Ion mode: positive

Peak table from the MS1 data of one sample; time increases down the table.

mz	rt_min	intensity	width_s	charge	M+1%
201.014	2.51	1.3e1	4	-	-
171.028	2.52	1.4e1	4	-	-
127.981	2.52	7.1e0	3	-	-
103.057	2.55	2.8e1	3	-	-
188.039	2.56	2.2e1	4	-	-
110.020	2.56	1.1e1	5	-	-
128.953	2.58	3.6e1	8	-	-
195.125	2.59	1.0e1	4	-	-
362.180	2.60	5.1e0	3	-	-
142.970	2.60	1.1e1	4	-	-
155.004	2.62	4.4e1	8	-	-
128.958	2.62	3.2e1	11	-	-
186.962	2.62	2.1e1	4	-	-
246.150	2.63	5.1e0	3	-	-
158.004	2.64	8.5e0	6	-	-
318.186	2.66	7.5e0	3	-	-
217.108	2.66	4.1e1	3	-	-
182.987	2.67	1.3e1	6	-	-
145.959	2.68	8.1e0	3	-	-
114.972	2.69	1.0e1	6	-	-
145.936	2.70	8.1e0	7	-	-
404.155	2.71	3.8e1	6	-	-
308.098	2.71	2.6e1	3	-	-
143.120	2.72	8.3e0	3	-	-
201.128	2.73	7.1e0	5	-	-
166.099	2.73	5.1e0	3	-	-
158.085	2.74	1.0e1	3	-	-
114.976	2.74	9.1e0	3	-	-
115.962	2.75	6.6e0	3	-	-
112.022	2.76	8.1e0	14	-	-
186.964	2.76	2.7e1	8	-	-
185.993	2.76	1.8e1	6	-	-
102.017	2.76	8.1e0	3	-	-
404.149	2.77	4.1e1	5	-	-
128.954	2.77	3.6e1	6	-	-
159.033	2.77	2.3e1	3	-	-
145.954	2.77	9.1e0	5	-	-
274.179	2.78	9.1e0	5	-	-
158.092	2.78	6.1e0	4	-	-
145.930	2.79	1.0e1	4	-	-
120.078	2.79	5.1e0	3	-	-
245.003	2.80	8.1e0	4	-	-
102.092	2.81	1.6e1	4	-	-
128.959	2.82	3.7e1	4	-	-
112.961	2.82	9.7e0	3	-	-
120.084	2.82	5.1e0	6	-	-
111.021	2.82	2.9e1	18	-	-
112.017	2.82	1.1e1	9	-	-
158.010	2.82	9.1e0	3	-	-
130.970	2.84	4.2e1	24	-	-
201.013	2.84	1.9e1	5	-	-
145.973	2.87	1.1e1	5	-	-
189.128	2.87	1.7e1	3	-	-
102.017	2.88	5.9e0	6	-	-
114.972	2.89	1.0e1	5	-	-
326.201	2.89	5.1e0	4	-	-
128.955	2.90	3.5e1	7	-	-
102.095	2.90	2.2e1	19	-	-
363.163	2.90	1.5e1	3	-	-
347.202	2.90	5.1e0	4	-	-
166.081	2.90	5.1e0	3	-	-
201.008	2.91	1.7e1	4	-	-
111.023	2.92	2.9e1	4	-	-
107.079	2.93	5.1e0	2	-	-
243.148	2.93	1.6e1	4	-	-
229.160	2.93	1.2e1	4	-	-
112.968	2.94	6.1e0	7	-	-
111.522	2.94	5.1e0	4	-	-
201.015	2.96	2.2e1	3	-	-
143.966	2.96	9.5e0	4	-	-
121.123	2.96	7.0e0	3	-	-
235.064	2.98	3.3e1	2	-	-
189.059	2.98	1.2e1	4	-	-
139.972	3.01	1.2e1	7	-	-
142.969	3.02	9.1e0	5	-	-
128.953	3.03	3.4e1	15	-	-
158.010	3.03	1.3e1	2	-	-
201.012	3.09	2.2e1	4	-	-
198.002	3.09	2.0e1	4	-	-
143.963	3.09	1.3e1	4	-	-
241.894	3.09	7.1e0	3	-	-
231.173	3.10	3.0e1	3	-	-
116.077	3.10	6.1e0	6	-	-
757.167	3.11	4.6e1	3	-	-
110.024	3.11	1.0e1	9	-	-
759.166	3.11	9.1e0	2	-	-
115.971	3.12	1.2e1	3	-	-
102.094	3.13	2.4e1	16	-	-
185.986	3.13	2.1e1	3	-	-
114.977	3.13	1.4e1	3	-	-
155.005	3.15	3.7e1	28	-	-
158.010	3.15	6.5e0	6	-	-
277.109	3.15	6.2e0	3	-	-
111.022	3.16	2.9e1	18	-	-
185.990	3.16	2.0e1	4	-	-
128.955	3.17	4.1e1	42	-	-
111.989	3.17	1.1e1	6	-	-
229.154	3.19	1.6e1	4	-	-
117.937	3.19	5.1e0	5	-	-
146.070	3.20	2.2e1	4	-	-
156.973	3.20	6.1e0	4	-	-
207.070	3.23	3.1e1	3	-	-
112.969	3.23	6.5e0	4	-	-
111.985	3.25	1.0e1	4	-	-
112.017	3.25	9.1e0	6	-	-
145.928	3.26	9.4e0	7	-	-
142.967	3.26	9.2e0	5	-	-
389.246	3.26	7.1e0	5	-	-
143.965	3.26	9.1e0	9	-	-
156.969	3.26	7.1e0	3	-	-
229.160	3.26	5.1e0	3	-	-
727.210	3.27	2.8e1	4	-	-
265.172	3.27	1.1e1	3	-	-
596.124	3.27	8.1e0	4	-	-
159.963	3.28	7.1e0	3	-	-
307.073	3.28	5.1e0	3	-	-
102.096	3.30	2.5e1	7	-	-
420.147	3.30	1.8e1	3	-	-
117.964	3.30	7.1e0	3	-	-
181.052	3.31	4.9e0	2	-	-
145.979	3.32	6.1e0	2	-	-
558.305	3.35	1.0e1	2	-	-
110.019	3.36	9.1e0	16	-	-
116.979	3.36	5.1e0	2	-	-
916.245	3.37	8.1e0	3	-	-
201.013	3.37	2.4e1	4	-	-
581.158	3.37	2.4e1	4	-	-
186.963	3.37	2.2e1	7	-	-
190.051	3.37	1.1e1	3	-	-
126.958	3.38	5.1e0	6	-	-
107.069	3.39	8.1e0	3	-	-
743.202	3.40	1.3e1	5	-	-
438.032	3.42	5.1e0	3	-	-
110.021	3.43	1.0e1	8	-	-
130.969	3.44	3.4e1	9	-	-
102.094	3.44	3.0e1	11	-	-
201.015	3.44	2.0e1	4	-	-
185.988	3.45	2.1e1	8	-	-
360.226	3.45	5.1e0	5	-	-
112.021	3.46	1.1e1	5	-	-
155.002	3.47	3.4e1	8	-	-
111.021	3.47	3.0e1	17	-	-
115.969	3.47	1.2e1	3	-	-
120.048	3.48	7.8e0	3	-	-
262.116	3.48	1.4e1	3	-	-
112.965	3.48	8.7e0	5	-	-
182.986	3.49	1.8e1	4	-	-
165.062	3.49	5.1e0	3	-	-
100.509	3.50	1.0e1	14	-	-
374.235	3.50	9.1e0	3	-	-
611.157	3.51	4.3e1	3	-	-
145.938	3.51	8.1e0	4	-	-
110.017	3.52	7.2e0	6	-	-
259.115	3.53	1.0e1	2	-	-
142.968	3.53	9.1e0	3	-	-
149.947	3.53	6.1e0	3	-	-
163.100	3.55	2.0e1	2	-	-
457.122	3.56	1.9e1	5	-	-
342.168	3.56	1.5e1	3	-	-
112.019	3.56	1.3e1	4	-	-
279.143	3.57	4.0e1	4	-	-
145.969	3.57	5.1e0	5	-	-
115.971	3.58	1.5e1	6	-	-
140.992	3.58	5.1e0	4	-	-
155.007	3.59	3.6e1	10	-	-
130.968	3.59	3.1e1	5	-	-
615.125	3.59	1.0e1	3	-	-
458.113	3.59	5.1e0	3	-	-
344.230	3.59	3.3e1	3	-	-
611.110	3.59	1.4e1	3	-	-
595.115	3.60	1.4e1	3	-	-
140.992	3.60	5.1e0	4	-	-
130.972	3.63	3.4e1	10	-	-
201.011	3.63	2.7e1	6	-	-
185.988	3.64	1.9e1	5	-	-
100.014	3.64	5.1e0	8	-	-
130.160	3.64	8.1e0	4	-	-
147.970	3.65	5.1e0	4	-	-
185.000	3.66	6.1e0	4	-	-
727.217	3.67	4.4e1	4	-	-
449.113	3.67	3.1e1	4	-	-
111.985	3.69	1.1e1	4	-	-
156.014	3.69	9.1e0	3	-	-
114.961	3.69	6.1e0	5	-	-
102.094	3.70	2.9e1	11	-	-
107.075	3.70	7.1e0	4	-	-
185.986	3.70	2.1e1	6	-	-
112.016	3.70	9.2e0	8	-	-
139.032	3.71	5.1e0	3	-	-
111.022	3.72	3.4e1	26	-	-
110.020	3.72	1.2e1	6	-	-
111.523	3.72	5.1e0	4	-	-
744.217	3.73	1.2e1	4	-	-
117.940	3.73	6.4e0	6	-	-
130.014	3.73	5.1e0	5	-	-
159.967	3.74	6.1e0	5	-	-
130.970	3.76	4.4e1	6	-	-
111.988	3.76	1.0e1	4	-	-
102.032	3.76	5.1e0	6	-	-
143.965	3.77	1.1e1	6	-	-
